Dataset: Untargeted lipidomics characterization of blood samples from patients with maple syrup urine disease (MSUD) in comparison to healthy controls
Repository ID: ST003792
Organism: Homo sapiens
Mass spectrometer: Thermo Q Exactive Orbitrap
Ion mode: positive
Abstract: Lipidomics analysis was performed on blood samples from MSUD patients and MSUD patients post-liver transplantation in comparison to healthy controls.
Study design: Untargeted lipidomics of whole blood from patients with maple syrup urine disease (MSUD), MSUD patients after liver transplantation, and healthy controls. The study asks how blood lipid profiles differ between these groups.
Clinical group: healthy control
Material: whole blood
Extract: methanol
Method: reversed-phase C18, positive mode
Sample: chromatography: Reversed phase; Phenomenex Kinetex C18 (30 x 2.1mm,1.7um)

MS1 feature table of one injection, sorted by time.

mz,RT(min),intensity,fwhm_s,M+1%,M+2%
362.246,0.99,6.3e4,7,34,-
418.212,0.99,6.1e4,5,-,-
459.251,0.99,3.8e4,7,-,-
244.103,0.99,3.5e4,74,-,-
337.214,0.99,2.5e4,10,-,-
698.255,0.99,2.2e4,53,-,-
282.279,0.99,2.0e4,7,-,-
305.248,0.99,1.9e4,7,-,-
272.259,0.99,1.8e4,20,-,-
221.154,0.99,1.7e4,22,-,-
254.248,0.99,1.6e4,12,-,-
352.321,0.99,1.4e4,20,-,-
290.160,0.99,1.2e4,17,-,-
416.374,0.99,1.2e4,13,-,-
610.372,1.01,1.4e5,5,-,-
518.325,1.01,1.2e5,8,28,-
314.269,1.01,3.7e4,9,-,-
323.258,1.01,2.9e4,12,-,-
722.385,1.01,2.5e4,5,-,-
710.388,1.01,2.1e4,9,-,-
414.358,1.01,1.6e4,12,-,-
435.251,1.01,1.5e4,7,-,-
209.154,1.01,1.4e4,29,-,-
213.113,1.01,1.4e4,20,-,-
384.296,1.01,1.3e4,8,-,-
309.243,1.03,3.8e5,8,19,-
574.353,1.03,2.2e5,5,29,-
365.209,1.03,1.8e5,12,22,-
277.216,1.03,1.5e5,8,17,-
291.232,1.03,8.1e4,12,19,-
299.258,1.03,6.3e4,12,-,-
385.306,1.03,5.7e4,13,-,-
433.332,1.03,4.6e4,8,-,-
331.263,1.03,3.4e4,8,-,-
326.269,1.03,3.1e4,12,-,-
316.285,1.03,2.2e4,9,-,-
611.185,1.03,2.1e4,53,-,-
387.137,1.03,1.8e4,5,-,-
633.179,1.03,1.1e4,14,-,-
200.165,1.03,1.1e4,13,-,-
426.262,1.05,2.7e5,5,21,-
554.310,1.05,5.0e4,5,-,-
202.093,1.05,3.9e4,87,-,-
580.326,1.05,2.9e4,7,-,-
548.299,1.05,1.9e4,7,-,-
241.144,1.05,1.1e4,16,-,-
241.086,1.05,1.1e4,14,-,-
573.304,1.08,2.5e5,5,-,-
555.293,1.08,2.0e5,5,-,-
626.331,1.08,1.4e5,5,-,-
476.277,1.08,4.6e4,10,29,-
736.404,1.08,3.7e4,5,-,-
185.082,1.08,2.8e4,55,-,-
227.128,1.08,2.3e4,52,-,-
361.237,1.08,1.8e4,7,-,-
315.178,1.08,1.4e4,12,-,-
144.982,1.08,1.1e4,10,-,-
225.108,1.10,1.7e5,92,12,-
368.280,1.10,4.9e4,10,-,-
722.460,1.10,4.5e4,5,-,-
412.306,1.10,2.1e4,14,-,-
374.327,1.10,2.1e4,9,-,-
181.029,1.10,2.1e4,46,-,-
186.149,1.10,1.5e4,29,-,-
720.445,1.10,1.4e4,5,-,-
271.153,1.10,1.1e4,22,-,-
386.327,1.12,3.4e5,7,22,-
512.335,1.12,2.4e5,5,31,-
532.281,1.12,1.1e5,5,-,-
516.307,1.12,5.6e4,7,-,-
404.254,1.12,4.1e4,5,-,-
280.264,1.12,2.8e4,12,-,-
298.274,1.12,2.7e4,14,-,-
150.128,1.12,2.5e4,57,-,-
227.164,1.12,2.3e4,13,-,-
187.133,1.12,1.5e4,5,-,-
222.114,1.12,1.4e4,29,-,-
197.165,1.12,1.2e4,14,-,-
325.238,1.14,9.6e4,7,-,-
1010.539,1.14,4.5e4,7,-,-
574.315,1.14,3.1e4,5,-,-
1197.586,1.14,2.2e4,18,-,-
215.165,1.14,1.8e4,20,-,-
396.311,1.14,1.2e4,14,-,-
452.277,1.16,3.2e5,7,23,-
448.342,1.16,2.6e5,5,-,-
184.082,1.16,2.5e5,133,-,-
293.211,1.16,1.0e5,7,-,-
599.319,1.16,8.8e4,7,-,-
581.309,1.16,6.5e4,7,-,-
846.549,1.16,6.5e4,13,49,-
394.272,1.16,4.7e4,7,-,-
470.288,1.16,4.2e4,5,-,-
298.347,1.16,3.1e4,18,-,-
202.129,1.16,1.9e4,42,-,-
230.139,1.16,1.7e4,30,-,-
269.175,1.16,1.3e4,25,-,-
199.170,1.16,1.2e4,12,-,-
192.138,1.16,1.2e4,23,-,-
402.345,1.18,6.3e4,8,-,-
